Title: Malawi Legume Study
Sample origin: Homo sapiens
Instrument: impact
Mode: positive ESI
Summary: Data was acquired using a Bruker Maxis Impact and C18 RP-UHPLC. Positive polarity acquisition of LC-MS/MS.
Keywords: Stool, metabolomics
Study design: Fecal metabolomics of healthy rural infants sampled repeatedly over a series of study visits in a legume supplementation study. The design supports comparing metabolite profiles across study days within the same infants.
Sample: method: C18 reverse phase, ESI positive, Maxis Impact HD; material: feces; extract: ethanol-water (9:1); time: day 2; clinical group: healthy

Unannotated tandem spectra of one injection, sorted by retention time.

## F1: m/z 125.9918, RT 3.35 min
#m/z, intensity
81.017, 138
81.045, 55
84.966, 999
102.975, 178
120.976, 52
125.990, 61

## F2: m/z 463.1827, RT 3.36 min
#m/z, intensity
146.010, 90
255.140, 111
291.004, 106
297.890, 106
379.035, 101
420.981, 106
446.285, 92
452.710, 108
460.705, 99
463.182, 999

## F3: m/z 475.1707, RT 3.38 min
#m/z, intensity
245.958, 110
257.134, 113
271.149, 258
299.141, 999
300.133, 135
325.101, 97
359.143, 113
392.163, 103
402.997, 129
475.171, 161

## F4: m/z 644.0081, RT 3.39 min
#m/z, intensity
221.065, 86
245.995, 81
299.112, 84
525.851, 86
526.290, 92
531.245, 84
554.084, 92
570.041, 92
642.247, 135
644.012, 999

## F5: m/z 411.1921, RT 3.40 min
#m/z, intensity
110.889, 143
146.038, 128
147.000, 134
177.058, 999
235.153, 349
250.974, 140
265.151, 194
351.851, 137
362.257, 134
411.188, 531

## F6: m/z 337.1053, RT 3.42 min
#m/z, intensity
109.032, 74
110.099, 100
177.023, 74
212.915, 108
231.063, 88
255.041, 63
303.912, 77
312.915, 71
323.084, 88
337.105, 999

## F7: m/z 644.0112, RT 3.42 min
#m/z, intensity
127.026, 87
177.058, 84
212.085, 101
222.171, 87
465.222, 160
524.124, 84
578.917, 84
602.027, 121
640.989, 95
644.013, 999

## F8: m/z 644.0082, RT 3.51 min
#m/z, intensity
251.944, 97
439.278, 109
489.581, 109
540.900, 100
551.881, 111
603.030, 100
640.994, 117
641.359, 145
642.207, 100
644.007, 999

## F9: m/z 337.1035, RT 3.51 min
#m/z, intensity
151.103, 60
193.957, 75
228.949, 65
298.174, 70
299.159, 65
306.086, 73
310.890, 63
314.211, 63
333.218, 68
337.105, 999

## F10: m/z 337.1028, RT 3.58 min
#m/z, intensity
125.065, 62
142.919, 73
185.084, 68
226.105, 62
231.075, 62
240.938, 59
279.153, 79
331.211, 175
332.210, 68
337.104, 999

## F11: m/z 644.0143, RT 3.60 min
#m/z, intensity
223.048, 98
409.158, 90
416.009, 95
430.020, 87
468.464, 87
483.263, 87
494.388, 106
526.265, 90
640.813, 109
644.005, 999

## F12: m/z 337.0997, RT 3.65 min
#m/z, intensity
125.069, 301
154.082, 421
156.907, 313
254.140, 409
279.134, 349
312.798, 361
317.196, 325
327.119, 518
328.163, 361
331.220, 999

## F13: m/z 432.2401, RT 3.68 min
#m/z, intensity
177.064, 132
197.088, 101
258.108, 120
293.218, 153
304.120, 160
351.956, 122
396.223, 122
415.229, 101
427.018, 104
432.242, 999

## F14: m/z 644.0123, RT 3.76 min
#m/z, intensity
223.212, 69
261.151, 71
331.056, 93
347.407, 69
400.222, 73
481.229, 83
518.002, 79
537.015, 83
624.179, 91
644.010, 999

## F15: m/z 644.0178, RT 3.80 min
#m/z, intensity
146.068, 66
254.117, 67
372.933, 75
391.322, 69
414.999, 71
555.293, 67
602.008, 67
641.008, 151
641.368, 90
644.014, 999

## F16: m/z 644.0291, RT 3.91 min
#m/z, intensity
97.042, 406
234.132, 476
286.140, 372
457.212, 488
487.106, 453
546.687, 604
580.659, 476
615.819, 500
641.003, 999
642.267, 360

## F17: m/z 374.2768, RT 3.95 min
#m/z, intensity
119.087, 95
202.171, 100
328.008, 105
331.221, 88
332.166, 119
335.175, 115
340.001, 97
349.005, 102
355.268, 999
356.269, 331

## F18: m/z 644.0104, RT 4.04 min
#m/z, intensity
315.143, 106
370.217, 103
414.007, 132
425.288, 103
554.276, 103
602.019, 112
619.271, 116
622.016, 154
641.541, 122
644.013, 999

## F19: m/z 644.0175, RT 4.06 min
#m/z, intensity
141.027, 110
168.070, 93
352.295, 79
352.999, 91
533.213, 89
602.024, 122
609.302, 93
619.301, 84
622.920, 86
644.012, 999

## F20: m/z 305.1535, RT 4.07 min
#m/z, intensity
98.981, 118
132.968, 103
158.998, 236
177.011, 200
213.180, 115
218.011, 109
226.088, 112
233.136, 109
291.135, 100
305.155, 999

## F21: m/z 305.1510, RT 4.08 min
#m/z, intensity
153.094, 107
179.064, 103
187.154, 110
198.093, 120
212.857, 146
281.954, 150
286.190, 107
287.142, 107
297.903, 117
305.156, 999

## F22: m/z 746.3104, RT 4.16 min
#m/z, intensity
177.060, 121
237.101, 119
269.135, 99
297.126, 784
298.132, 189
299.134, 370
555.266, 144
583.263, 999
584.255, 435
746.299, 254

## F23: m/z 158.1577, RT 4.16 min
#m/z, intensity
74.934, 52
102.093, 165
115.970, 46
116.117, 52
125.008, 148
133.981, 67
155.964, 44
158.156, 999

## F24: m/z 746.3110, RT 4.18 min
#m/z, intensity
295.170, 115
297.123, 583
298.127, 112
299.144, 201
515.681, 121
552.480, 115
583.253, 999
584.258, 319
610.275, 112
746.309, 313

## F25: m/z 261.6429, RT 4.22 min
#m/z, intensity
143.062, 81
182.117, 104
191.109, 93
205.110, 94
214.110, 136
222.104, 91
223.123, 276
232.128, 419
241.129, 999
250.131, 244

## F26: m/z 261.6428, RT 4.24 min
#m/z, intensity
200.111, 178
205.106, 240
208.111, 127
214.111, 213
223.117, 667
232.125, 720
241.093, 172
241.129, 999
241.848, 119
250.149, 127

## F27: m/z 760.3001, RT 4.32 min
#m/z, intensity
225.103, 132
297.123, 870
298.133, 135
299.148, 270
300.145, 170
475.181, 248
479.761, 151
583.261, 999
584.257, 443
760.295, 497

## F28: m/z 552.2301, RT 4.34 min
#m/z, intensity
228.058, 140
395.229, 646
413.234, 439
414.240, 135
431.250, 201
493.194, 208
511.204, 362
512.213, 201
529.212, 999
530.221, 259

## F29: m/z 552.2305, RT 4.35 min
#m/z, intensity
331.163, 95
395.223, 338
413.240, 341
414.239, 126
431.251, 159
493.191, 256
511.204, 410
512.208, 101
529.215, 999
530.215, 145

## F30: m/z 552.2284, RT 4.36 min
#m/z, intensity
395.224, 286
413.234, 495
414.239, 184
431.252, 309
493.197, 343
511.203, 363
512.200, 108
529.215, 999
530.218, 259
552.229, 157

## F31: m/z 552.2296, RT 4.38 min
#m/z, intensity
395.229, 230
413.235, 651
414.238, 124
431.242, 166
493.193, 160
511.203, 365
512.215, 123
529.213, 999
530.214, 260
531.222, 88

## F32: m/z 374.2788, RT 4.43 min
#m/z, intensity
135.122, 163
147.119, 513
159.120, 244
161.134, 176
175.150, 180
199.150, 285
337.255, 362
355.265, 999
356.268, 418
357.282, 257

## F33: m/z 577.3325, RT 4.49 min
#m/z, intensity
107.054, 553
212.004, 696
214.948, 642
337.205, 624
446.782, 999
454.944, 910
463.245, 624
495.176, 606
496.768, 856
561.355, 606

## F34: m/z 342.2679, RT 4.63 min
#m/z, intensity
85.033, 541
154.171, 144
156.945, 83
164.156, 81
191.039, 95
240.237, 391
283.193, 179
284.182, 104
299.006, 86
342.265, 999

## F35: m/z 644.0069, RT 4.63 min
#m/z, intensity
90.059, 799
386.122, 733
413.719, 999
431.146, 755
483.256, 733
531.105, 755
571.049, 711
590.709, 711
614.128, 688
640.993, 888

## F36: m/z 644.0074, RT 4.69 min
#m/z, intensity
124.997, 119
136.080, 102
254.941, 125
401.108, 125
409.057, 109
443.831, 139
463.240, 129
557.003, 132
599.040, 109
644.012, 999

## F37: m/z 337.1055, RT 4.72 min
#m/z, intensity
76.043, 85
118.002, 75
212.897, 95
245.223, 68
256.953, 68
285.019, 70
314.105, 105
318.186, 70
335.216, 90
337.105, 999

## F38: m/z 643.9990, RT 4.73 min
#m/z, intensity
137.098, 828
225.141, 853
478.685, 877
490.358, 828
508.078, 804
593.979, 828
604.660, 853
622.023, 901
627.360, 999
642.150, 853

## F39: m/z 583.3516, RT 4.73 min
#m/z, intensity
155.012, 333
181.074, 227
253.139, 272
275.837, 272
292.142, 235
297.123, 855
341.232, 257
341.299, 242
472.267, 288
583.352, 999

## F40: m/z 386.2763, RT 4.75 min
#m/z, intensity
83.092, 814
109.106, 999
110.109, 703
165.169, 777
183.175, 777
201.164, 345
263.085, 382
304.208, 395
355.705, 407
384.263, 407

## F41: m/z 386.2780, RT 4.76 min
#m/z, intensity
95.090, 434
102.074, 368
109.105, 999
144.102, 452
183.178, 716
193.159, 321
237.036, 302
336.172, 339
360.027, 330
377.752, 321

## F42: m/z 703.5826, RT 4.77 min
#m/z, intensity
184.076, 999
299.139, 34
382.219, 34
409.106, 34
584.348, 39
643.848, 38
644.013, 219
645.033, 34
655.962, 38
703.579, 374

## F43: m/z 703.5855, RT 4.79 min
#m/z, intensity
86.106, 28
184.075, 999
185.076, 47
206.930, 34
263.079, 39
374.241, 33
469.160, 31
575.677, 28
644.011, 84
645.006, 41

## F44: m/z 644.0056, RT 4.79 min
#m/z, intensity
161.134, 90
162.083, 90
163.019, 105
299.156, 123
333.136, 153
337.207, 123
632.056, 111
641.021, 99
641.476, 114
644.014, 999

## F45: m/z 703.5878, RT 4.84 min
#m/z, intensity
125.004, 45
184.076, 999
185.081, 117
311.059, 33
333.944, 36
336.866, 46
373.191, 41
583.278, 36
628.762, 28
644.009, 183

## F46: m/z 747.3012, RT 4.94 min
#m/z, intensity
145.032, 112
240.126, 109
265.141, 122
299.140, 999
439.686, 126
457.158, 269
461.200, 421
462.191, 187
585.276, 156
744.282, 163

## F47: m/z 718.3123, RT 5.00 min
#m/z, intensity
86.104, 108
136.014, 147
272.153, 102
299.139, 999
300.148, 144
351.864, 124
431.185, 200
453.490, 105
684.680, 108
700.365, 134

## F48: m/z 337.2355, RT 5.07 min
#m/z, intensity
158.003, 160
179.972, 148
217.127, 177
258.103, 154
258.967, 171
308.922, 148
331.215, 280
335.106, 194
335.307, 183
337.233, 999

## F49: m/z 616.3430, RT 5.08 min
#m/z, intensity
245.938, 999
247.934, 454
267.943, 421
274.931, 689
286.074, 636
289.945, 710
475.993, 425
477.998, 450
540.000, 652
558.017, 409

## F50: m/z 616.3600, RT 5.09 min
#m/z, intensity
243.942, 301
245.941, 284
246.919, 304
269.940, 304
285.953, 417
287.949, 370
290.927, 404
331.955, 294
413.971, 314
540.005, 999

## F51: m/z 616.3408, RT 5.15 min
#m/z, intensity
245.938, 999
247.936, 659
274.936, 684
285.956, 529
289.947, 635
331.955, 655
393.976, 597
477.989, 577
540.007, 519
558.018, 562

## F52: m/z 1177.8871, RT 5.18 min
#m/z, intensity
215.182, 22
339.268, 31
357.280, 999
358.282, 274
359.289, 30
375.289, 89
376.293, 26
785.594, 286
786.595, 154
787.596, 35

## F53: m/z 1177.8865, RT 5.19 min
#m/z, intensity
275.202, 27
339.270, 30
357.280, 999
358.283, 241
359.284, 34
375.290, 103
376.297, 25
785.592, 335
786.596, 177
787.602, 72

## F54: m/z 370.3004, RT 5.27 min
#m/z, intensity
85.032, 999
204.982, 403
268.264, 982
269.268, 453
270.227, 327
311.220, 378
335.005, 369
338.027, 378
350.001, 361
351.010, 327

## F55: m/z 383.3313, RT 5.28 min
#m/z, intensity
119.091, 113
127.110, 284
269.143, 108
288.041, 115
331.207, 108
367.304, 131
381.131, 223
381.253, 225
381.346, 110
383.335, 999

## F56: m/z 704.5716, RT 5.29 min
#m/z, intensity
86.102, 19
125.003, 70
184.076, 999
184.193, 11
185.078, 61
186.079, 14
635.198, 11
644.009, 101
703.016, 13
704.579, 113

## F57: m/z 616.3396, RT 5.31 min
#m/z, intensity
204.976, 458
245.938, 999
267.941, 506
269.939, 467
285.952, 519
331.954, 563
413.977, 654
455.993, 633
475.997, 637
540.012, 667

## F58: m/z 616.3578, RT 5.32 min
#m/z, intensity
245.938, 972
246.923, 378
254.927, 442
267.945, 359
286.071, 999
311.951, 412
413.977, 446
475.998, 450
540.008, 633
558.020, 663

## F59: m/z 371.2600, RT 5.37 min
#m/z, intensity
85.033, 999
85.058, 226
165.174, 208
187.157, 202
239.140, 202
250.197, 238
268.271, 339
311.215, 208
369.200, 268
371.257, 404

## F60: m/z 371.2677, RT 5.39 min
#m/z, intensity
85.034, 999
86.035, 374
149.142, 300
198.972, 358
258.039, 250
311.221, 558
334.746, 349
349.009, 283
354.297, 275
369.349, 358

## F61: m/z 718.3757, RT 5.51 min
#m/z, intensity
103.042, 137
183.003, 156
184.078, 153
281.037, 119
304.055, 104
370.088, 260
388.104, 354
477.191, 134
492.746, 107
718.378, 999

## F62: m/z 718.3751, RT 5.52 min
#m/z, intensity
184.074, 131
226.049, 187
232.983, 121
304.060, 187
317.063, 124
328.160, 111
352.077, 187
370.092, 118
388.097, 926
718.377, 999

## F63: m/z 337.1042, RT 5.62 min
#m/z, intensity
127.121, 104
212.985, 85
256.149, 92
279.261, 89
291.008, 104
312.927, 139
319.082, 111
321.144, 101
322.139, 114
337.103, 999

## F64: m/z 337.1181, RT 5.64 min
#m/z, intensity
170.968, 885
177.011, 999
215.183, 828
235.860, 657
236.761, 856
248.869, 599
289.087, 742
291.281, 685
292.119, 828
301.088, 628

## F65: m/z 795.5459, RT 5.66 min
#m/z, intensity
343.104, 57
447.134, 54
474.085, 52
532.292, 54
538.506, 63
586.961, 59
628.175, 81
638.520, 57
729.940, 77
795.544, 999

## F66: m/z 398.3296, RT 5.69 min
#m/z, intensity
81.033, 92
85.034, 115
115.964, 94
177.022, 105
292.933, 94
329.198, 100
371.261, 92
388.262, 121
396.313, 383
398.331, 999

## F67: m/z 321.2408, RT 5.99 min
#m/z, intensity
95.090, 125
97.083, 76
173.800, 80
234.887, 71
246.874, 80
272.059, 68
281.243, 99
302.187, 76
319.230, 135
321.240, 999

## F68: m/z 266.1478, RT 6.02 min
#m/z, intensity
95.092, 94
117.027, 92
131.008, 150
149.017, 413
154.942, 87
156.040, 999
165.043, 136
167.027, 215
227.126, 87
266.148, 116

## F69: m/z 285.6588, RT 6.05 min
#m/z, intensity
104.110, 999
131.009, 478
156.033, 840
180.959, 565
184.076, 984
210.975, 709
256.964, 492
262.163, 579
275.090, 608
277.157, 767

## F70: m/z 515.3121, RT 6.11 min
#m/z, intensity
86.102, 91
104.112, 570
146.985, 163
180.958, 48
184.077, 80
313.277, 146
459.249, 999
460.251, 134
478.330, 58
515.316, 720

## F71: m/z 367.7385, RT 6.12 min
#m/z, intensity
76.080, 363
104.115, 244
136.934, 437
180.962, 244
184.076, 873
275.157, 562
277.161, 999
286.167, 629
297.162, 429
331.232, 407

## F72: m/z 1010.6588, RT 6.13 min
#m/z, intensity
104.112, 198
184.075, 62
459.249, 354
460.255, 123
496.337, 52
515.323, 72
516.322, 48
518.322, 999
519.327, 198
520.321, 33

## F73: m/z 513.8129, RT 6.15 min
#m/z, intensity
86.101, 132
104.112, 999
125.002, 154
146.986, 101
216.984, 145
313.275, 324
339.292, 128
341.302, 189
459.247, 549
478.333, 126

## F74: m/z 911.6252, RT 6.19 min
#m/z, intensity
104.111, 128
184.074, 134
358.353, 105
380.274, 151
438.307, 128
497.524, 164
595.256, 157
822.021, 108
886.580, 118
911.627, 999

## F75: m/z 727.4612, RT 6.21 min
#m/z, intensity
146.987, 171
276.723, 82
542.452, 108
542.485, 180
543.500, 234
568.253, 78
641.352, 115
666.490, 82
725.558, 618
727.467, 999

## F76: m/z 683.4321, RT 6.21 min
#m/z, intensity
104.113, 144
119.086, 88
253.954, 88
261.154, 75
380.268, 99
446.192, 90
538.521, 105
597.320, 122
681.779, 230
683.434, 999

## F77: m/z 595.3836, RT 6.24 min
#m/z, intensity
236.084, 44
313.277, 50
335.072, 56
339.291, 45
478.325, 46
563.432, 49
581.344, 49
592.346, 61
592.491, 44
595.381, 999

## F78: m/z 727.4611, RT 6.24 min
#m/z, intensity
104.109, 76
146.986, 98
162.954, 57
542.491, 254
543.496, 59
666.410, 70
666.486, 196
667.501, 70
725.557, 465
727.458, 999

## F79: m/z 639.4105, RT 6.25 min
#m/z, intensity
86.080, 24
104.114, 42
189.979, 28
198.916, 22
254.990, 22
461.187, 27
550.330, 23
636.440, 23
636.472, 31
639.409, 999

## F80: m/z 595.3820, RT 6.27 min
#m/z, intensity
104.109, 40
171.067, 29
180.962, 27
184.077, 65
242.110, 26
251.060, 24
331.139, 32
335.067, 30
511.285, 34
595.384, 999

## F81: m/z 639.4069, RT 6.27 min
#m/z, intensity
154.088, 34
156.082, 30
168.106, 36
192.098, 30
200.101, 42
259.118, 35
286.940, 32
409.242, 39
411.355, 31
639.411, 999

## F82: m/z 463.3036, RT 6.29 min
#m/z, intensity
85.035, 38
155.012, 62
292.303, 260
293.308, 45
294.325, 40
310.310, 68
417.250, 61
425.010, 39
461.286, 38
463.305, 999

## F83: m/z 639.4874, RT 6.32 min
#m/z, intensity
321.210, 108
322.215, 44
339.223, 846
340.223, 159
341.225, 42
357.233, 999
358.233, 126
375.245, 367
376.250, 100
639.489, 632

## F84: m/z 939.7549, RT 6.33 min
#m/z, intensity
321.210, 97
339.222, 434
340.226, 92
345.237, 96
357.233, 372
358.235, 80
375.242, 167
639.488, 999
640.489, 329
641.497, 87

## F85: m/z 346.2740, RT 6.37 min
#m/z, intensity
93.082, 96
123.088, 99
125.002, 69
136.063, 88
136.919, 59
264.266, 72
268.112, 64
303.077, 69
327.268, 112
346.274, 999

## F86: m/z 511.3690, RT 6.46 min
#m/z, intensity
104.111, 209
125.002, 79
142.031, 147
184.077, 999
258.114, 65
337.269, 112
341.304, 262
369.353, 85
380.280, 74
492.350, 91

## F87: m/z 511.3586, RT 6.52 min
#m/z, intensity
104.112, 451
105.113, 76
125.005, 103
142.029, 90
184.075, 999
185.077, 99
337.274, 97
341.307, 146
371.281, 68
511.354, 398

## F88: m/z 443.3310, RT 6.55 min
#m/z, intensity
81.083, 115
114.087, 112
147.047, 142
258.010, 112
299.159, 115
314.876, 115
397.280, 159
420.303, 115
434.258, 115
443.334, 999

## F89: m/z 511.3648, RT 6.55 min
#m/z, intensity
100.078, 79
104.112, 388
125.003, 98
142.029, 330
184.076, 999
185.080, 141
341.305, 266
369.346, 135
370.352, 110
511.360, 429

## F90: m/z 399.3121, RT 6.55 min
#m/z, intensity
85.034, 355
144.103, 207
239.238, 119
337.880, 101
351.362, 132
371.249, 97
379.004, 97
379.259, 126
389.755, 104
399.308, 999

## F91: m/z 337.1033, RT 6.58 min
#m/z, intensity
130.072, 111
205.127, 98
212.119, 65
292.677, 108
313.165, 82
315.713, 72
327.294, 85
335.178, 78
335.215, 62
337.107, 999

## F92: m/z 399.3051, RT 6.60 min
#m/z, intensity
82.071, 126
85.033, 504
256.014, 120
259.135, 111
278.156, 111
341.277, 160
379.753, 151
389.260, 175
390.204, 101
399.307, 999

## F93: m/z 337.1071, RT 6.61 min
#m/z, intensity
83.090, 111
172.077, 87
172.991, 70
187.148, 94
189.126, 87
242.852, 87
290.147, 70
309.131, 77
330.218, 74
337.103, 999

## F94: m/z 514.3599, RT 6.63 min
#m/z, intensity
142.028, 132
173.029, 105
184.079, 181
313.286, 102
341.304, 999
362.757, 109
380.282, 178
380.771, 119
394.154, 105
511.351, 119

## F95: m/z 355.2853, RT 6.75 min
#m/z, intensity
95.089, 175
109.102, 93
163.161, 85
184.075, 180
185.078, 100
200.111, 103
245.234, 128
263.236, 183
337.271, 250
355.283, 999

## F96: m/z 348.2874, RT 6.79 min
#m/z, intensity
136.936, 63
183.033, 69
184.073, 112
189.074, 69
246.993, 56
285.154, 67
292.011, 60
303.187, 161
307.217, 58
348.288, 999

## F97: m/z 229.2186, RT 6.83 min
#m/z, intensity
85.105, 130
89.065, 176
101.066, 94
117.095, 66
121.101, 46
128.971, 68
136.129, 68
159.138, 98
195.115, 56
229.220, 999

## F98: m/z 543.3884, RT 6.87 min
#m/z, intensity
86.101, 158
104.110, 627
105.114, 218
117.097, 469
146.986, 320
199.155, 129
341.308, 235
429.290, 138
487.283, 999
540.343, 138

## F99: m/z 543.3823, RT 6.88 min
#m/z, intensity
104.112, 358
146.981, 114
206.124, 102
215.149, 167
240.103, 119
338.973, 99
341.312, 187
379.253, 108
487.280, 999
488.288, 219

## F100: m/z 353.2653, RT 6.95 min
#m/z, intensity
83.091, 59
149.096, 46
184.075, 999
185.079, 113
239.185, 49
264.268, 551
265.277, 152
331.298, 62
337.184, 57
353.271, 88
